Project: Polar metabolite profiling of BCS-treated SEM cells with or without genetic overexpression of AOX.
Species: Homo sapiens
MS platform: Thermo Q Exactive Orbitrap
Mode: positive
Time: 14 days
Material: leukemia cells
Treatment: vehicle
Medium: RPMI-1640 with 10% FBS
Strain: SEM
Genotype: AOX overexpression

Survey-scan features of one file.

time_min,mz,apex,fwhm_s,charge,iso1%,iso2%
5.89,818.925,5.3e4,13,-,-,-
5.89,85.028,5.2e4,15,-,-,-
5.89,96.044,5.0e4,57,-,-,-
5.89,154.049,4.6e4,15,-,-,-
5.89,172.060,4.3e4,10,-,-,-
5.89,311.184,4.2e4,13,-,-,-
5.92,189.050,1.9e5,16,-,-,-
5.92,293.040,1.9e5,21,-,-,-
5.92,106.086,1.6e5,13,-,-,-
5.92,166.070,1.3e5,27,-,-,-
5.92,123.013,9.4e4,12,-,-,-
5.92,118.050,8.1e4,13,-,-,-
5.92,242.086,7.8e4,31,-,-,-
5.92,190.082,6.7e4,19,-,-,-
5.92,235.153,5.7e4,46,-,-,-
5.92,681.474,4.7e4,12,-,-,-
5.92,326.252,4.7e4,12,-,-,-
5.92,293.174,4.5e4,7,-,-,-
5.92,277.199,4.4e4,12,-,-,-
5.92,160.060,4.2e4,13,-,-,-
5.94,263.075,4.4e5,22,1,12,-
5.94,206.065,3.0e5,29,-,-,-
5.94,119.083,1.5e5,7,-,-,-
5.94,207.061,1.3e5,15,-,-,-
5.94,760.574,1.2e5,35,-,-,-
5.94,361.122,8.8e4,26,-,-,-
5.94,203.055,8.3e4,22,-,-,-
5.94,275.030,8.1e4,16,-,-,-
5.94,388.985,7.6e4,59,-,-,-
5.94,142.086,7.6e4,85,-,-,-
5.94,229.042,7.4e4,15,-,-,-
5.94,113.071,6.5e4,44,-,-,-
5.94,115.050,6.4e4,58,-,-,-
5.94,188.128,6.3e4,19,-,-,-
5.94,166.097,5.4e4,19,-,-,-
5.94,237.195,4.8e4,12,-,-,-
5.97,224.076,2.9e5,25,-,-,-
5.97,134.117,2.3e5,25,-,-,-
5.97,204.086,2.2e5,22,-,-,-
5.97,245.065,1.8e5,19,-,-,-
5.97,817.927,1.4e5,19,-,-,-
5.97,194.084,1.3e5,47,-,-,-
5.97,459.068,1.2e5,32,-,-,-
5.97,189.039,1.1e5,15,-,-,-
5.97,213.159,1.0e5,62,-,-,-
5.97,247.041,1.0e5,25,-,-,-
5.97,312.113,7.5e4,37,-,-,-
5.97,219.056,7.0e4,58,-,-,-
5.97,300.063,6.9e4,49,-,-,-
5.97,460.040,5.3e4,45,-,-,-
5.97,142.049,5.3e4,15,-,-,-
5.97,284.040,5.3e4,27,-,-,-
5.97,116.107,5.0e4,21,-,-,-
5.97,345.171,4.9e4,13,-,-,-
5.97,294.115,4.8e4,25,-,-,-
5.97,230.138,4.4e4,67,-,-,-
5.99,231.097,5.4e5,24,1,11,-
5.99,213.098,3.5e5,55,-,-,-
5.99,630.043,2.1e5,52,1,32,-
5.99,338.154,1.4e5,12,-,-,-
5.99,188.055,1.3e5,28,-,-,-
5.99,193.133,7.1e4,53,-,-,-
5.99,136.075,6.1e4,46,-,-,-
5.99,838.902,5.4e4,18,-,-,-
5.99,202.143,5.0e4,7,-,-,-
5.99,152.070,4.9e4,53,-,-,-
5.99,156.065,4.8e4,21,-,-,-
5.99,157.049,4.8e4,15,-,-,-
5.99,174.112,4.8e4,34,-,-,-
5.99,354.334,4.5e4,19,-,-,-
5.99,140.070,4.0e4,16,-,-,-
6.02,127.072,5.9e5,15,-,-,-
6.02,119.083,1.9e5,10,-,-,-
6.02,187.180,1.3e5,55,-,-,-
6.02,352.319,1.1e5,32,-,-,-
6.02,200.164,8.0e4,61,-,-,-
6.02,394.167,7.8e4,10,-,-,-
6.02,310.110,7.7e4,53,-,-,-
6.02,184.112,6.8e4,21,-,-,-
6.02,115.075,6.6e4,47,-,-,-
6.02,183.137,6.2e4,13,-,-,-
6.02,383.215,6.0e4,49,-,-,-
6.02,186.148,5.5e4,56,-,-,-
6.02,344.226,5.3e4,64,-,-,-
6.02,336.324,5.3e4,31,-,-,-
6.04,162.076,3.6e5,18,-,-,-
6.04,244.190,3.6e5,72,-,-,-
6.04,261.155,1.4e5,19,-,-,-
6.04,415.026,1.3e5,19,-,-,-
6.04,433.037,1.1e5,16,-,-,-
6.04,356.153,1.1e5,9,-,-,-
6.04,259.092,1.0e5,15,-,-,-
6.04,517.419,8.8e4,12,-,-,-
6.04,290.268,8.0e4,79,-,-,-
6.04,346.147,8.0e4,12,-,-,-
6.04,208.169,7.1e4,47,-,-,-
6.04,228.122,6.9e4,61,-,-,-
6.04,219.174,6.8e4,22,-,-,-
6.04,403.303,6.3e4,34,-,-,-
6.04,164.143,6.0e4,22,-,-,-
